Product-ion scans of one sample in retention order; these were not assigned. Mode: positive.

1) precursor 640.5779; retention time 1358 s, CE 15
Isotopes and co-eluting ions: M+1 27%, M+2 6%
|Product m/z|Relative|
|-----|-----|
|232.1388|5|
|255.2270|12|
|282.2586|5|
|283.2594|100|
|284.2652|21|
|311.2904|9|
|475.3428|7|
|569.9232|5|
|632.6916|5|
|640.5797|37|

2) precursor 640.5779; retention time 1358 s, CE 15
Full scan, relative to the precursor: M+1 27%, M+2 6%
|Product m/z|Relative|
|-----|-----|
|255.2283|8|
|283.2592|100|
|283.8778|6|
|284.2628|13|
|311.2831|4|
|311.2914|8|
|435.9500|6|
|460.1650|4|
|640.5747|44|

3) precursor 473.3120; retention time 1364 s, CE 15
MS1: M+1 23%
|Product m/z|Relative|
|-----|-----|
|125.9825|11|
|249.0629|60|
|249.0704|54|
|250.0717|11|
|305.1278|74|
|306.1309|20|
|361.1889|100|
|362.1897|39|
|417.2442|18|
|417.2567|15|

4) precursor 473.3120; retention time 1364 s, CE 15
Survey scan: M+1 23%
|Product m/z|Relative|
|-----|-----|
|249.0644|40|
|249.0694|16|
|305.1257|32|
|361.1894|100|
|362.1943|26|
|417.2473|12|
|417.2560|5|
|418.2486|11|
|418.7767|7|
|473.3147|16|

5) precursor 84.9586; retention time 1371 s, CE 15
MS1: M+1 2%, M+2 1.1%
|Product m/z|Relative|
|-----|-----|
|70.0128|89|
|70.0495|78|
|74.0582|95|
|80.9858|100|

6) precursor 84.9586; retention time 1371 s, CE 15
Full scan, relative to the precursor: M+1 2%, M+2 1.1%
|Product m/z|Relative|
|-----|-----|
|66.7536|100|

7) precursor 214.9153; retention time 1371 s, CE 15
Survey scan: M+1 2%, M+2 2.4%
|Product m/z|Relative|
|-----|-----|
|59.9821|66|
|66.9815|53|
|81.0280|100|
|102.9512|79|
|112.9455|59|
|129.8736|43|
|132.1756|50|
|145.1667|39|
|165.1280|62|
|191.2239|61|

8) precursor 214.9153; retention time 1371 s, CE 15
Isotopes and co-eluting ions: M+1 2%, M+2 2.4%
|Product m/z|Relative|
|-----|-----|
|91.0541|65|
|92.9007|56|
|94.9020|44|
|133.9279|44|
|158.0668|53|
|176.0888|100|

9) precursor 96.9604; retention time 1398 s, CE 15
|Product m/z|Relative|
|-----|-----|
|55.6228|21|
|56.4560|19|
|57.2879|12|
|57.8721|17|
|61.0448|23|
|68.5701|15|
|70.2729|100|
|72.9655|11|
|84.5256|18|
|88.2013|15|

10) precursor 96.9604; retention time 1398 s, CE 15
|Product m/z|Relative|
|-----|-----|
|58.8484|100|
|59.5671|22|
|91.2576|60|
|92.0705|75|

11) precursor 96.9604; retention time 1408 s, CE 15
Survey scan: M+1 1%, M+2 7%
|Product m/z|Relative|
|-----|-----|
|52.9523|61|
|58.5732|100|
|63.4843|65|
|70.6848|61|

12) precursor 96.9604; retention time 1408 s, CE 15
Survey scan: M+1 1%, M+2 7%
|Product m/z|Relative|
|-----|-----|
|60.4086|57|
|61.2798|50|
|88.3034|100|

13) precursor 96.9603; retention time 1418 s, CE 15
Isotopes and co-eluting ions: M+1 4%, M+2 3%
|Product m/z|Relative|
|-----|-----|
|61.1540|62|
|69.9928|100|
|92.8608|43|
|94.8928|50|

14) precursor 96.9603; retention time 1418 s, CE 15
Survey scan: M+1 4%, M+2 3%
|Product m/z|Relative|
|-----|-----|
|54.2164|66|
|81.5488|47|
|83.5041|100|
|94.1427|47|

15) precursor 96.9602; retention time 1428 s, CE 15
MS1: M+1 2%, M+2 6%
|Product m/z|Relative|
|-----|-----|
|50.3556|48|
|50.4540|52|
|51.7582|82|
|60.6279|48|
|66.3505|52|
|67.9166|53|
|76.0527|45|
|80.8118|100|
|82.2926|64|
|88.6949|45|

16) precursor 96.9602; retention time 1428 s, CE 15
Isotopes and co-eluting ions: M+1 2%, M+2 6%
|Product m/z|Relative|
|-----|-----|
|64.7607|100|
|75.6127|86|
|86.0767|76|

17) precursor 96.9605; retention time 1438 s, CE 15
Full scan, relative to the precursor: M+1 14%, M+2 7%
|Product m/z|Relative|
|-----|-----|
|51.3499|83|
|53.4761|62|
|57.8732|100|
|63.1995|65|
|77.8423|79|
|82.6654|58|

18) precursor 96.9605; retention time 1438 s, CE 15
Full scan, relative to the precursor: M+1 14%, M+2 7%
|Product m/z|Relative|
|-----|-----|
|57.8860|69|
|62.8101|100|
|76.2780|77|
|76.4098|62|
|79.5775|73|

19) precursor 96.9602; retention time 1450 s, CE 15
|Product m/z|Relative|
|-----|-----|
|60.1668|68|
|63.4375|62|
|63.7767|65|
|77.9989|100|
|84.0573|96|
|90.6302|69|

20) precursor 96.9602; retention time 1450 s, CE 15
|Product m/z|Relative|
|-----|-----|
|62.6846|100|
|68.0825|40|

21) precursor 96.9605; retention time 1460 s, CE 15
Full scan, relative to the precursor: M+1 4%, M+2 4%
|Product m/z|Relative|
|-----|-----|
|54.8940|65|
|74.0374|87|
|85.9813|96|
|95.0280|100|

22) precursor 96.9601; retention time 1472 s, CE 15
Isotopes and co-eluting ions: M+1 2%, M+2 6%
|Product m/z|Relative|
|-----|-----|
|56.0245|56|
|58.0772|69|
|59.3937|41|
|64.2162|41|
|69.5996|74|
|74.3670|56|
|77.6492|38|
|78.7337|51|
|79.5605|59|
|92.5294|100|

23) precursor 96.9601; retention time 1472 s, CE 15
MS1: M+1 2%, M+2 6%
|Product m/z|Relative|
|-----|-----|
|51.3199|100|
|52.6016|100|
|56.2178|51|
|63.0450|39|
|74.9861|49|

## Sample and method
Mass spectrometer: Waters SYNAPT G2-S
